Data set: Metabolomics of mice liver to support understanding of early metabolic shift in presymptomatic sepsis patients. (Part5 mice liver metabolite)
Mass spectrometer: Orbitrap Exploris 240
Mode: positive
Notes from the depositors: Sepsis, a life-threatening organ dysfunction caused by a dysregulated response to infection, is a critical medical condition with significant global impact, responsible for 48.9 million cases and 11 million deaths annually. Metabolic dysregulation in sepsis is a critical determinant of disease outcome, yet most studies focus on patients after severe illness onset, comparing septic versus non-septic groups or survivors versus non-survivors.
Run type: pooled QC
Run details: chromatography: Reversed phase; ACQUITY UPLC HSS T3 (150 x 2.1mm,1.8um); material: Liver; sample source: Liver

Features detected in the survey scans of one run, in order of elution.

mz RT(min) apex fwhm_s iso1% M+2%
363.100 8.22 2.3e5 5 - -
230.248 8.23 4.4e5 5 - -
177.055 8.24 7.7e5 3 - -
163.039 8.24 4.9e5 5 - -
251.128 8.24 4.5e5 3 - -
129.127 8.24 3.9e5 3 - -
237.080 8.24 2.4e5 5 - -
193.122 8.24 1.4e5 10 - -
239.162 8.25 9.3e5 5 - -
217.162 8.25 2.3e5 9 - -
203.143 8.25 1.8e5 7 - -
288.922 8.25 1.3e5 43 - -
579.863 8.26 1.2e6 3 - -
557.850 8.26 1.2e6 3 39 -
111.117 8.26 9.0e5 5 - -
304.300 8.26 7.1e5 3 21 -
263.082 8.26 5.8e5 4 - -
229.143 8.26 5.7e5 3 - -
580.365 8.26 4.1e5 3 - -
342.170 8.26 2.7e5 3 - -
121.101 8.26 1.8e5 14 - -
315.093 8.27 1.3e6 3 - -
337.075 8.27 1.2e6 3 - -
513.824 8.27 9.6e5 3 - -
332.120 8.27 7.9e5 3 - -
299.062 8.27 7.8e5 3 - -
224.062 8.27 7.7e5 3 - -
225.061 8.27 6.5e5 3 - -
298.082 8.27 5.8e5 3 - -
432.885 8.27 4.5e5 3 - -
299.079 8.27 4.3e5 3 - -
99.008 8.27 3.3e5 3 - -
428.891 8.27 2.6e5 3 - -
452.870 8.27 2.4e5 3 - -
343.209 8.27 2.4e5 3 - -
469.296 8.28 1.3e6 3 45 -
788.480 8.28 6.4e5 3 - -
744.454 8.28 5.8e5 3 - -
288.253 8.28 5.1e5 3 - -
832.506 8.28 5.0e5 3 - -
430.888 8.28 4.6e5 3 - -
425.270 8.28 4.5e5 3 - -
290.209 8.28 3.0e5 3 - -
485.812 8.29 9.9e5 3 - -
268.227 8.29 7.2e5 3 - -
700.427 8.29 5.5e5 3 - -
656.401 8.29 5.0e5 3 36 -
568.347 8.29 2.5e5 3 - -
243.195 8.29 1.8e5 10 - -
733.452 8.29 1.5e5 6 - -
281.247 8.31 1.5e5 38 - -
325.201 8.32 6.1e5 3 - -
689.427 8.32 4.3e5 4 82 -
711.440 8.32 2.4e5 4 80 -
567.364 8.32 1.9e5 3 - -
186.149 8.32 1.3e5 49 - -
298.877 8.32 1.2e5 40 - -
667.414 8.33 9.5e5 3 60 -
185.154 8.33 4.1e5 3 - -
337.271 8.33 3.6e5 12 25 -
167.143 8.33 3.5e5 4 - -
279.195 8.33 2.6e5 3 - -
149.132 8.33 2.3e5 4 - -
267.157 8.33 2.1e5 5 - -
222.112 8.33 1.8e5 57 - -
450.825 8.33 1.8e5 59 - -
226.951 8.33 1.8e5 59 - -
249.183 8.34 1.1e6 3 - -
191.179 8.34 1.0e6 3 - -
209.190 8.34 9.4e5 3 - -
135.117 8.34 4.3e5 3 - -
698.263 8.34 2.8e5 58 - -
723.935 8.34 2.5e5 3 - -
107.085 8.34 1.7e5 34 - -
310.201 8.35 7.7e5 3 - -
315.157 8.35 3.6e5 3 - -
153.127 8.35 3.4e5 4 - -
237.185 8.35 3.1e5 7 - -
307.248 8.35 2.5e5 5 - -
348.217 8.35 1.7e5 3 - -
227.128 8.35 1.2e5 30 - -
294.206 8.36 1.1e6 3 - -
876.532 8.36 7.4e5 4 60 -
920.558 8.36 5.8e5 3 40 -
221.117 8.36 4.9e5 5 - -
272.259 8.36 3.5e5 3 - -
964.585 8.36 2.6e5 3 54 -
438.770 8.36 2.0e5 3 - -
295.226 8.36 1.2e5 36 - -
199.126 8.36 1.2e5 45 - -
832.506 8.37 1.2e6 4 47 14
175.096 8.37 7.8e5 3 - -
403.257 8.37 6.2e5 3 53 -
211.169 8.37 5.0e5 8 - -
119.034 8.37 4.8e5 3 - -
253.141 8.37 2.8e5 3 - -
416.756 8.37 2.3e5 3 - -
392.243 8.37 2.1e5 3 - -
157.086 8.37 2.0e5 3 - -
460.781 8.37 2.0e5 16 - -
101.023 8.38 4.4e5 3 - -
436.269 8.38 4.2e5 3 - -
269.173 8.38 3.2e5 5 - -
115.039 8.38 2.4e5 5 - -
225.148 8.38 1.2e5 25 - -
568.348 8.39 1.3e6 3 36 -
524.322 8.39 9.8e5 3 30 -
480.296 8.39 6.1e5 3 - -
358.223 8.39 1.5e5 3 - -
83.060 8.39 1.4e5 51 - -
367.257 8.41 4.5e5 3 - -
281.117 8.41 1.4e5 3 - -
330.227 8.43 2.9e5 3 - -
86.060 8.43 2.5e5 5 - -
216.196 8.43 1.6e5 3 - -
297.204 8.44 5.9e5 72 - -
183.102 8.44 5.3e5 4 - -
256.191 8.44 3.7e5 3 - -
135.080 8.44 2.4e5 5 - -
296.222 8.44 2.2e5 3 - -
165.091 8.44 2.2e5 5 - -
121.065 8.44 1.2e5 3 - -
189.073 8.45 1.4e6 78 - -
310.201 8.45 8.1e5 3 - -
205.159 8.45 4.1e5 3 - -
368.301 8.45 3.9e5 4 - -
315.157 8.45 2.0e5 3 - -
265.180 8.45 1.9e5 4 - -
198.185 8.46 3.2e5 4 - -
301.248 8.47 5.9e5 4 - -
289.194 8.47 2.7e5 3 - -
291.196 8.48 1.1e6 4 21 -
331.188 8.48 8.3e5 3 20 -
165.055 8.48 3.6e5 3 - -
253.143 8.48 3.3e5 4 - -
197.081 8.48 2.9e5 3 - -
347.162 8.48 1.6e5 3 - -
365.278 8.49 6.5e5 3 - -
240.232 8.49 3.4e5 3 - -
133.086 8.49 1.4e5 55 - -
186.185 8.50 2.9e5 3 - -
293.175 8.50 1.5e5 3 - -
279.195 8.50 1.4e5 3 - -
280.248 8.51 7.7e5 3 - -
263.222 8.51 5.0e5 4 - -
175.112 8.51 1.4e5 3 - -
221.117 8.52 1.3e6 4 15 -
238.144 8.52 6.8e5 3 - -
294.206 8.52 3.9e5 4 - -
320.243 8.52 3.6e5 7 - -
315.135 8.52 3.5e5 4 - -
294.920 8.52 2.0e5 4 - -
90.091 8.52 1.2e5 41 - -
230.211 8.54 3.8e5 5 - -
313.237 8.54 1.2e5 15 - -
253.214 8.55 2.5e5 8 - -
367.246 8.55 1.5e5 4 - -
327.253 8.55 1.3e5 5 - -
594.397 8.56 2.1e5 3 - -
382.295 8.56 1.8e5 3 - -
241.216 8.60 1.8e5 22 - -
235.169 8.61 1.1e6 3 13 -
256.300 8.61 8.5e5 5 16 -
281.247 8.62 1.2e5 14 - -
245.100 8.63 2.1e5 59 - -
213.185 8.63 1.5e5 20 - -
279.195 8.63 1.4e5 5 - -
247.167 8.64 1.8e5 4 - -
207.174 8.64 1.3e5 22 - -
337.246 8.66 1.4e5 6 - -
255.123 8.66 1.4e5 3 - -
267.157 8.67 7.8e5 3 - -
189.112 8.67 6.9e5 3 - -
129.055 8.67 6.1e5 4 - -
87.044 8.67 5.5e5 4 - -
316.321 8.67 2.1e5 3 - -
233.190 8.67 1.3e5 6 - -
323.222 8.68 1.2e5 3 - -
332.280 8.69 5.0e5 3 - -
297.243 8.69 4.7e5 3 - -
337.235 8.69 4.4e5 3 - -
279.232 8.69 4.4e5 3 - -
315.253 8.69 3.3e5 3 - -
682.290 8.70 5.3e5 62 - -
382.296 8.70 4.7e5 3 - -
163.148 8.70 1.3e5 7 - -
315.264 8.71 7.3e5 7 24 -
181.159 8.71 1.9e5 5 - -
221.190 8.72 1.2e5 5 - -
330.300 8.73 1.3e5 3 - -
186.185 8.74 2.3e5 3 - -
288.253 8.74 1.9e5 4 - -
219.174 8.75 3.8e5 7 - -
163.075 8.75 3.5e5 5 - -
343.154 8.75 1.3e5 3 - -
212.201 8.77 4.4e5 5 - -
279.204 8.77 3.5e5 4 - -
98.984 8.77 3.5e5 4 - -
211.109 8.77 2.9e5 3 - -
177.127 8.77 2.9e5 6 - -
332.292 8.77 2.1e5 5 - -
193.122 8.77 1.5e5 6 - -
155.047 8.77 1.4e5 7 - -
283.175 8.77 1.2e5 59 - -
159.117 8.78 1.2e5 3 - -
269.211 8.79 1.9e5 7 - -
313.274 8.79 1.8e5 68 - -
313.957 8.79 1.3e5 50 - -
635.152 8.80 2.8e5 5 - -
146.081 8.80 1.9e5 20 - -
127.956 8.80 1.7e5 11 - -
299.258 8.80 1.7e5 13 - -
174.128 8.80 1.7e5 76 - -
467.239 8.81 1.3e6 3 29 -
540.269 8.81 1.3e6 3 46 -
213.149 8.81 1.1e6 5 - -
879.552 8.81 9.4e5 2 - -
863.588 8.81 7.2e5 3 67 -
93.628 8.81 5.9e5 3 - -
581.232 8.81 4.9e5 4 - -
93.853 8.81 4.6e5 3 - -
457.358 8.81 4.5e5 3 - -
94.180 8.81 4.5e5 3 - -
503.290 8.81 4.1e5 4 - -
513.244 8.81 4.0e5 4 - -
657.427 8.81 3.9e5 3 96 -
412.336 8.81 3.8e5 3 - -
107.588 8.81 3.7e5 3 - -
613.169 8.81 3.2e5 4 - -
394.303 8.81 3.2e5 3 - -
497.272 8.81 2.7e5 3 - -
499.264 8.81 2.3e5 3 - -
192.972 8.81 2.0e5 82 - -
427.327 8.81 2.0e5 3 - -
308.900 8.81 1.9e5 81 - -
603.215 8.81 1.9e5 3 - -
681.997 8.81 1.8e5 15 - -
703.508 8.81 1.7e5 22 - -
371.315 8.81 1.7e5 45 - -
173.117 8.81 1.4e5 53 - -
548.452 8.81 1.4e5 16 - -
172.153 8.81 1.3e5 61 - -
376.293 8.82 1.1e6 4 - -
451.276 8.82 1.0e6 5 31 -
413.320 8.82 6.1e5 3 - -
316.321 8.82 5.5e5 4 - -
868.655 8.82 4.3e5 3 75 -
474.354 8.82 3.8e5 3 - -
271.238 8.82 3.0e5 3 - -
102.128 8.82 2.3e5 14 - -
341.278 8.82 2.3e5 3 - -
678.339 8.82 1.9e5 13 - -
116.071 8.82 1.7e5 64 - -
248.900 8.82 1.2e5 41 - -
267.172 8.83 5.3e5 5 - -
778.598 8.83 5.2e5 3 - -
203.086 8.83 4.5e5 5 - -
141.091 8.83 1.2e5 32 - -
257.211 8.84 1.4e6 4 14 -
366.285 8.84 8.3e5 4 - -
349.259 8.84 6.9e5 4 - -
136.022 8.84 1.7e5 20 - -
123.080 8.84 1.5e5 25 - -
153.091 8.84 1.4e5 66 - -
310.311 8.85 1.3e6 12 24 -
387.214 8.85 6.7e5 3 - -
380.301 8.85 4.5e5 2 - -
248.258 8.85 4.5e5 4 - -
310.201 8.85 3.1e5 4 - -
253.215 8.85 1.5e5 5 - -
251.070 8.85 1.4e5 24 - -
351.099 8.86 3.5e5 2 - -
239.070 8.86 2.9e5 3 - -
388.254 8.86 1.4e5 79 - -
226.141 8.86 1.2e5 12 - -
265.216 8.87 5.3e5 4 - -
195.102 8.87 5.0e5 4 - -
181.050 8.87 2.5e5 5 - -
177.091 8.87 1.8e5 3 - -
116.107 8.87 1.7e5 22 - -
266.209 8.89 1.2e6 4 16 -
269.248 8.89 4.9e5 5 - -
223.096 8.89 3.6e5 4 - -
332.292 8.89 2.9e5 8 - -
309.119 8.91 2.4e5 3 - -
186.149 8.91 1.6e5 21 - -
445.276 8.91 1.5e5 3 - -
383.204 8.92 8.0e5 3 - -
378.249 8.92 2.6e5 3 - -
553.408 8.92 2.3e5 31 - -
256.264 8.92 2.1e5 71 - -
115.039 8.92 1.6e5 19 - -
129.055 8.93 6.1e5 4 - -
203.128 8.93 4.0e5 5 - -
281.173 8.93 3.9e5 3 - -
143.070 8.93 2.7e5 4 - -
111.044 8.93 2.0e5 3 - -
683.294 8.93 1.9e5 72 - -
223.064 8.94 1.2e6 3 - -
167.055 8.94 7.4e5 4 - -
371.101 8.94 6.8e5 4 32 -
298.082 8.94 5.4e5 3 - -
299.062 8.94 4.1e5 3 - -
299.079 8.94 3.8e5 3 - -
149.045 8.94 2.9e5 3 - -
411.094 8.94 2.8e5 3 - -
163.061 8.94 2.7e5 3 - -
181.071 8.94 2.4e5 3 - -
281.051 8.94 1.2e5 3 - -
330.210 8.95 2.1e5 6 - -
278.888 8.95 1.4e5 19 - -
90.091 8.96 1.4e5 22 - -
317.115 8.97 5.5e5 3 - -
181.049 8.97 4.9e5 3 - -
207.174 8.97 1.6e5 13 - -
221.154 8.97 1.2e5 7 - -
233.211 8.98 4.7e5 4 - -
359.291 8.98 2.6e5 4 - -
332.331 9.00 2.7e5 5 - -
267.925 9.00 2.0e5 24 - -
129.055 9.01 3.2e5 4 - -
281.173 9.01 2.9e5 4 - -
217.143 9.01 2.9e5 9 - -
685.436 9.01 1.6e5 12 - -
258.279 9.01 1.3e5 3 - -
250.178 9.01 1.2e5 13 - -
399.235 9.02 8.0e5 4 20 -
277.237 9.02 2.9e5 3 - -
359.243 9.02 2.7e5 4 - -
450.825 9.02 1.7e5 24 - -
394.280 9.02 1.2e5 3 - -
285.242 9.04 8.1e5 5 19 -
292.285 9.05 7.4e5 3 - -
275.222 9.05 7.4e5 4 - -
355.215 9.05 4.1e5 3 - -
183.174 9.05 2.2e5 5 - -
293.209 9.05 2.1e5 6 - -
118.979 9.05 1.7e5 80 - -
145.967 9.05 1.6e5 74 - -
251.185 9.05 1.3e5 72 - -
233.190 9.06 1.2e6 3 - -
275.258 9.06 7.2e5 3 - -
659.482 9.06 2.2e5 19 83 -
253.216 9.06 1.6e5 15 - -
280.105 9.06 1.3e5 22 - -
316.321 9.07 2.2e5 3 - -
119.959 9.07 1.5e5 72 - -
225.185 9.07 1.4e5 5 - -
719.491 9.08 8.4e5 3 39 -
392.281 9.08 5.9e5 5 - -
397.237 9.08 5.7e5 6 - -
357.245 9.08 4.6e5 4 - -
406.297 9.08 3.3e5 5 - -
727.479 9.08 3.0e5 3 - -
415.248 9.08 2.8e5 6 - -
375.254 9.08 2.8e5 5 - -
131.070 9.08 2.1e5 3 - -
411.253 9.08 2.0e5 5 - -
281.247 9.08 1.7e5 22 - -
396.240 9.08 1.5e5 4 - -
130.086 9.08 1.5e5 69 - -
394.316 9.08 1.5e5 4 - -
128.071 9.08 1.4e5 72 - -
85.065 9.08 1.2e5 21 - -
141.091 9.08 1.2e5 12 - -
223.117 9.09 1.6e5 25 - -
538.145 9.09 1.5e5 3 - -
321.167 9.12 6.4e5 4 - -
297.082 9.12 4.4e5 5 - -
299.062 9.12 1.8e5 3 - -
298.877 9.12 1.4e5 21 - -
288.922 9.12 1.3e5 5 - -
200.201 9.13 1.2e6 5 - -
592.129 9.13 2.9e5 3 - -
425.363 9.13 1.4e5 23 - -
421.323 9.14 3.2e5 3 - -
163.112 9.14 2.0e5 7 - -
324.274 9.14 1.4e5 21 - -
363.320 9.15 3.1e5 3 - -
709.135 9.16 4.7e5 5 - -
133.086 9.16 1.4e5 24 - -
247.227 9.17 8.3e5 6 15 -
423.241 9.17 6.1e5 3 - -
467.205 9.17 3.3e5 3 - -
789.037 9.17 3.1e5 9 - -
791.256 9.17 2.5e5 7 - -
71.086 9.17 1.7e5 14 - -
269.248 9.17 1.4e5 7 - -
616.463 9.17 1.3e5 3 - -
361.327 9.17 1.3e5 5 - -
421.223 9.18 1.1e6 4 23 -
416.268 9.18 9.1e5 3 21 -
459.179 9.18 7.4e5 4 - -
319.284 9.18 7.2e5 4 - -
749.037 9.18 3.0e5 7 - -
572.437 9.18 1.6e5 6 - -
710.283 9.19 3.0e5 16 - -
749.558 9.19 1.5e5 6 - -
291.253 9.21 1.3e6 5 16 -
834.275 9.21 9.8e5 11 - -
